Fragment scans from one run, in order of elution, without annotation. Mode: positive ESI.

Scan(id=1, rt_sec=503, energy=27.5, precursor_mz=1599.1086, data={184.074: 1000, 645.488: 468, 769.482: 316, 146.982: 263, 542.492: 259, 666.485: 249, 828.561: 152, 646.492: 146, 738.872: 130, 198.089: 125, 1461.057: 119, 439.740: 106, 295.084: 93, 188.350: 68, 165.891: 66, 168.029: 66, 124.650: 54, 115.141: 52})

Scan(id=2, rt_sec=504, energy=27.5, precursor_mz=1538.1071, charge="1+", data={184.074: 1000, 185.077: 65, 125.000: 37})

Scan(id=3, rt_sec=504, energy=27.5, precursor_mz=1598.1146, data={184.074: 1000, 645.488: 674, 146.982: 235, 646.494: 217, 828.555: 207, 1347.123: 184, 566.313: 165, 648.078: 161, 286.270: 125, 227.082: 114, 245.290: 108, 179.117: 98, 162.446: 84})

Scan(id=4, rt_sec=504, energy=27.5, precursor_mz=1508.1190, data={184.074: 1000, 666.482: 61, 542.491: 49, 667.485: 44, 125.000: 38, 146.983: 36, 543.491: 34})

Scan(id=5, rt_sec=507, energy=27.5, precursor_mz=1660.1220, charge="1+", data={671.504: 1000, 645.487: 918, 769.475: 356, 795.500: 295, 146.981: 277, 828.558: 207, 623.509: 156, 649.523: 124, 854.573: 100, 1117.046: 98, 184.074: 83, 198.089: 75, 516.440: 74, 527.647: 67, 292.314: 61, 146.991: 50})

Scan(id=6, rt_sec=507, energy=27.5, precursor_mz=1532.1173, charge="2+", data={666.485: 1000, 542.492: 771, 725.559: 535, 667.489: 511, 645.487: 492, 646.490: 354, 769.480: 353, 543.496: 335, 828.554: 324, 726.562: 313, 829.556: 252, 770.484: 233, 623.509: 47})

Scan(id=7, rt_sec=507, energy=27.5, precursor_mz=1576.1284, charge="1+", data={184.074: 1000})

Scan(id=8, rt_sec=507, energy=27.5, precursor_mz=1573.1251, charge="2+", data={645.487: 1000, 769.479: 630, 828.550: 569, 666.484: 569, 646.493: 532, 829.555: 391, 770.484: 389, 542.493: 333, 806.570: 266, 667.492: 263, 807.580: 242, 725.562: 232, 550.333: 230, 647.498: 207, 543.497: 193, 1169.854: 168, 726.561: 138, 623.502: 110, 478.329: 104, 830.562: 101, 1415.226: 92, 659.767: 86, 740.178: 82, 506.399: 78, 250.119: 71, 266.837: 58})

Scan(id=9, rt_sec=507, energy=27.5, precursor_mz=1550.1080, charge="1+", data={184.074: 1000, 571.537: 45, 744.561: 43, 666.480: 38, 198.089: 34, 617.467: 33, 679.867: 33, 124.999: 32})

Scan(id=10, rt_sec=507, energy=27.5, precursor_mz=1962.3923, data={645.487: 1000, 184.073: 983, 646.493: 631, 666.485: 568, 769.484: 506, 542.497: 447, 595.475: 346, 543.498: 331, 828.546: 310, 725.561: 284, 829.570: 264, 146.982: 240, 929.996: 205, 647.497: 198, 198.090: 169, 348.603: 136, 291.543: 135, 163.871: 115, 214.369: 105, 156.502: 102, 170.143: 95, 136.477: 80})

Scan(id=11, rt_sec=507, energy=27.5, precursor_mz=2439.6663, data={645.487: 1000, 769.482: 421, 828.562: 353, 1622.896: 211, 184.074: 210, 1230.704: 209, 1156.567: 185, 1057.926: 184, 953.742: 171, 851.419: 164, 606.706: 162, 332.730: 144, 318.337: 144, 275.773: 135, 370.188: 130, 272.885: 128, 210.875: 123, 259.576: 113})

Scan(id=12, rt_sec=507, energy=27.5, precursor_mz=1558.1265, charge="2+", data={666.486: 1000, 542.491: 911, 725.561: 558, 671.502: 513, 667.486: 445, 672.508: 378, 543.497: 346, 726.564: 335, 855.574: 257, 854.570: 227, 795.501: 216, 769.478: 172, 645.491: 168, 796.501: 161, 828.556: 151, 778.545: 132, 646.490: 125, 2297.112: 124, 623.504: 104, 570.640: 97, 521.434: 95, 695.974: 92, 243.025: 72})

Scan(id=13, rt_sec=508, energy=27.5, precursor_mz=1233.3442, data={91.949: 1000, 646.486: 977, 146.982: 917, 645.485: 809, 86.097: 412, 91.955: 394, 647.497: 355, 770.479: 292, 992.440: 290, 229.899: 244, 722.932: 241, 300.782: 231, 345.835: 214, 418.361: 208})

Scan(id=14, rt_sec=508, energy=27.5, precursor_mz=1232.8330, data={645.484: 1000, 646.492: 770, 146.982: 742, 91.952: 572, 769.473: 431, 86.097: 390, 647.497: 353, 770.476: 229, 91.947: 204, 577.240: 167, 713.978: 143, 432.477: 141, 431.167: 140})

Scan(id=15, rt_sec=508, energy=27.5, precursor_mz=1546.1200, data={184.074: 1000, 542.494: 463, 666.489: 425, 543.498: 349, 645.484: 348, 146.982: 306, 667.497: 232, 1084.017: 202, 770.490: 200, 328.042: 170, 441.018: 168, 605.829: 167, 172.273: 108, 128.152: 107, 126.730: 99, 126.721: 85})

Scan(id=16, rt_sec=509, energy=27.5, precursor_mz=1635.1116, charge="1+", data={645.487: 1000, 646.491: 566, 769.480: 350, 146.982: 220, 770.484: 191, 828.551: 183, 829.558: 137, 623.504: 104, 184.073: 46, 624.509: 46, 198.090: 36})

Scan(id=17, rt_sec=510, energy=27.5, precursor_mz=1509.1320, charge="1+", data={184.074: 1000, 125.000: 32})

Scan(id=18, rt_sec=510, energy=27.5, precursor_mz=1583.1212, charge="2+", data={645.488: 1000, 828.554: 563, 666.482: 537, 769.481: 508, 542.492: 423, 725.557: 263, 646.493: 182, 829.566: 157, 770.487: 139, 667.494: 119, 806.573: 115, 623.507: 104, 726.566: 72, 776.593: 68, 543.497: 66, 1732.358: 57, 695.695: 50, 460.748: 49, 734.012: 48, 456.859: 42, 288.758: 41, 230.274: 34, 250.127: 34, 261.872: 33})

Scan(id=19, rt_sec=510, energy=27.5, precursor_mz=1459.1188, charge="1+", data={184.074: 1000, 125.000: 39})

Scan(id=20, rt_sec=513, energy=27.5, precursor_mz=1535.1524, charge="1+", data={184.074: 1000, 146.982: 66, 645.488: 43, 646.490: 42, 125.000: 34})

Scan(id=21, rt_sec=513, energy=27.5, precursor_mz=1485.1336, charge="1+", data={184.074: 1000, 146.983: 53, 104.108: 33})

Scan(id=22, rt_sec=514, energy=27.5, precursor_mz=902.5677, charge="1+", data={91.954: 1000, 355.091: 269, 574.096: 265, 693.823: 224, 585.373: 224, 89.933: 220, 637.517: 215, 226.221: 204, 462.905: 202, 160.051: 196, 96.894: 194})

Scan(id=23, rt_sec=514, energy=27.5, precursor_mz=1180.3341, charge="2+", data={645.487: 1000, 666.486: 722, 542.492: 495, 769.484: 405, 828.563: 300, 725.559: 299, 543.496: 191, 646.494: 188, 829.560: 181, 667.491: 145, 623.511: 112, 1316.616: 95, 1487.966: 84, 218.328: 54, 207.241: 53, 246.838: 51, 200.944: 50, 184.075: 47, 186.163: 46})

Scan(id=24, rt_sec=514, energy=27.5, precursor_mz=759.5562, data={184.074: 1000, 185.077: 326, 186.078: 200, 91.949: 97, 86.097: 67, 91.955: 49, 576.555: 44})

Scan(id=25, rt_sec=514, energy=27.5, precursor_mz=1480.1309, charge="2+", data={666.483: 1000, 542.494: 746, 725.566: 385, 2392.984: 279, 1109.764: 267, 1596.146: 240, 500.152: 237, 236.559: 173, 493.349: 158, 378.851: 150})

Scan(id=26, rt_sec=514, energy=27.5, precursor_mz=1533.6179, data={146.982: 1000, 645.487: 952, 542.492: 941, 543.495: 738, 184.074: 732, 666.484: 592, 667.489: 574, 646.493: 522, 544.496: 269, 769.474: 259, 828.546: 257, 770.475: 247, 545.455: 237, 647.492: 228, 726.560: 226, 669.445: 211, 668.487: 192, 198.090: 178, 771.478: 141, 725.555: 136, 507.873: 122, 523.473: 122, 728.523: 114, 829.558: 104, 830.552: 91, 623.504: 81, 937.661: 81, 747.251: 81})

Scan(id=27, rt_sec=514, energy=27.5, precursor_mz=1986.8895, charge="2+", data={645.492: 1000, 769.485: 709, 828.550: 661, 666.486: 628, 725.558: 529, 829.561: 484, 542.495: 399, 646.491: 309, 770.489: 296, 543.499: 237, 2923.164: 215, 672.514: 212, 508.019: 208, 2803.957: 208, 854.566: 196, 795.490: 168, 522.798: 166, 634.046: 161, 557.835: 146, 410.006: 133, 352.273: 125, 467.876: 122})

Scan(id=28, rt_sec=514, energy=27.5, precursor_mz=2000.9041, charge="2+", data={645.490: 1000, 828.556: 758, 769.483: 711, 671.503: 623, 666.488: 396, 829.563: 327, 542.493: 324, 854.572: 311, 646.496: 297, 725.562: 293, 770.481: 263, 796.500: 235, 795.498: 213, 728.524: 183, 855.569: 172, 830.565: 151, 771.498: 136, 726.567: 134, 667.494: 132, 1909.488: 130, 647.502: 129, 1504.583: 129, 672.511: 121, 459.383: 111, 448.512: 94, 562.653: 93})

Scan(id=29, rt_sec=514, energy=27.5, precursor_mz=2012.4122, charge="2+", data={671.500: 1000, 645.483: 979, 666.488: 701, 854.568: 693, 828.556: 575, 542.492: 546, 795.494: 374, 829.561: 324, 646.492: 312, 769.484: 309, 3018.358: 229, 725.561: 225, 785.958: 211, 419.664: 184, 826.433: 177})

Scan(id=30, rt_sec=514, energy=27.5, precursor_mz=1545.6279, data={184.074: 1000, 542.491: 61, 185.078: 54, 666.480: 41, 645.493: 34})

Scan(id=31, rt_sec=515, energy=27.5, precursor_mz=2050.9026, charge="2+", data={645.486: 1000, 828.555: 562, 769.480: 505, 795.496: 368, 671.501: 352, 1638.040: 244, 737.620: 232, 672.508: 230, 666.492: 228, 728.518: 226, 1380.048: 206, 376.119: 189, 498.994: 171})

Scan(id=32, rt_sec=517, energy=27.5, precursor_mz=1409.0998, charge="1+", data={184.074: 1000, 125.000: 31})

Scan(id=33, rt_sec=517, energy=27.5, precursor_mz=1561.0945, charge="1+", data={146.982: 1000, 184.074: 917, 645.488: 751, 671.503: 609, 646.491: 583, 672.509: 556, 571.471: 427, 545.455: 368, 572.473: 326, 795.489: 310, 770.483: 263, 695.468: 262, 754.538: 255, 769.481: 251, 549.490: 233, 796.501: 217, 546.460: 191, 728.523: 187, 828.552: 186, 669.448: 179, 829.559: 179, 198.089: 161, 623.508: 152, 755.538: 148, 670.457: 124, 729.531: 104, 696.466: 102, 1264.953: 102})

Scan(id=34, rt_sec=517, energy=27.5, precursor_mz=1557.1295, data={542.493: 1000, 184.074: 798, 666.484: 782, 671.503: 747, 725.559: 299, 146.982: 284, 795.500: 240, 854.572: 107, 577.562: 104, 493.029: 76, 198.089: 60, 153.833: 55, 127.681: 49, 114.185: 46})

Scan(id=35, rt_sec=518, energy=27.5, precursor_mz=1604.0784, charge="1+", data={184.074: 1000, 146.982: 65, 645.491: 65, 1138.949: 59, 671.509: 55, 522.222: 48, 125.000: 46, 646.499: 45, 683.905: 45, 375.207: 39, 208.748: 34, 295.258: 34, 230.824: 33, 217.302: 31})

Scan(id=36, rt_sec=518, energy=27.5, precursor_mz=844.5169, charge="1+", data={184.074: 1000, 162.956: 735, 86.097: 486, 91.954: 406, 91.948: 326, 614.921: 212, 282.299: 207, 530.140: 207, 315.319: 202, 137.088: 183, 119.966: 180, 290.315: 169, 127.851: 165})

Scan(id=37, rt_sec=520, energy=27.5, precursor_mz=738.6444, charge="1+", data={184.074: 1000, 86.097: 42})

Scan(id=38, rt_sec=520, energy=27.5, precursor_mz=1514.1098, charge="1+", data={184.074: 1000, 125.000: 35})

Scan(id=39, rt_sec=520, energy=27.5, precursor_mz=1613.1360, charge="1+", data={184.074: 1000, 185.077: 49, 125.000: 36})

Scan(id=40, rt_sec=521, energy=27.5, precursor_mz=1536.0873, data={184.074: 1000, 146.982: 273, 621.486: 197, 571.471: 178, 754.539: 131, 695.463: 125, 549.485: 86, 745.472: 81, 804.547: 62, 645.484: 55, 185.076: 53, 198.090: 50, 125.000: 41})

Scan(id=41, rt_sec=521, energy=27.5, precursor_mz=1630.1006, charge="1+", data={184.074: 1000, 146.982: 106, 367.905: 74, 1061.851: 68, 395.407: 61, 484.319: 59, 228.073: 53, 225.863: 46, 160.498: 43, 119.267: 42, 116.752: 39, 127.185: 38, 149.377: 37, 118.376: 34})

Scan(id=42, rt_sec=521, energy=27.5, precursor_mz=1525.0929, data={184.074: 1000, 146.982: 529, 571.468: 233, 572.473: 172, 577.562: 115, 754.533: 108, 695.463: 96, 755.524: 92, 696.463: 80, 1453.096: 75, 198.090: 73, 666.475: 73, 646.788: 71, 815.445: 65, 531.348: 61, 199.581: 59, 549.484: 56, 225.813: 55})

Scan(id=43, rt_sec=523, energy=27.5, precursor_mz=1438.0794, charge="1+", data={184.074: 1000})

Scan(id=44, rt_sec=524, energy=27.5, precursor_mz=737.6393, data={184.074: 1000, 86.097: 39, 186.078: 35})

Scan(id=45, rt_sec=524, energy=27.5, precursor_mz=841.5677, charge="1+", data={91.954: 1000, 91.948: 594, 184.074: 435, 473.746: 256, 663.587: 216, 309.281: 198, 247.030: 182, 102.117: 168})

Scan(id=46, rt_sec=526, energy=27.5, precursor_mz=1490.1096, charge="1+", data={184.074: 1000, 185.077: 36})

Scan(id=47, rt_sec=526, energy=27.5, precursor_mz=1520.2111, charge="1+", data={184.074: 1000, 125.000: 38})

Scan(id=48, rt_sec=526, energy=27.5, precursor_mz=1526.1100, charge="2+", data={754.540: 1000, 782.581: 830, 621.489: 816, 1326.587: 715, 372.225: 521, 332.316: 473, 217.251: 431})

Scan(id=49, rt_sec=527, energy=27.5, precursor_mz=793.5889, data={184.074: 1000, 185.077: 133, 91.954: 119, 91.948: 60, 86.096: 50, 708.495: 31, 443.757: 30})

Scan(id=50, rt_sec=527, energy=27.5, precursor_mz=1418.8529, data={204.087: 1000, 186.077: 432, 264.270: 413, 144.066: 289, 400.178: 288, 708.344: 278, 1239.635: 269, 297.305: 241, 211.111: 235})

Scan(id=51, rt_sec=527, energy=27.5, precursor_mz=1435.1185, data={184.074: 1000, 1379.189: 211, 1237.038: 194, 254.224: 191, 1112.750: 187, 598.140: 184, 715.769: 181, 158.798: 170})

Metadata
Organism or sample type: Mus musculus
Instrument: Thermo Q Exactive Orbitrap
This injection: material: blood plasma; treatment: dimethyl fumarate; medium: linoleic acid-enriched diet; diet: LA; sample source: Plasma; chromatography: Reversed phase; Thermo Acclaim C30 (150 x 2.1mm,3um)
Title: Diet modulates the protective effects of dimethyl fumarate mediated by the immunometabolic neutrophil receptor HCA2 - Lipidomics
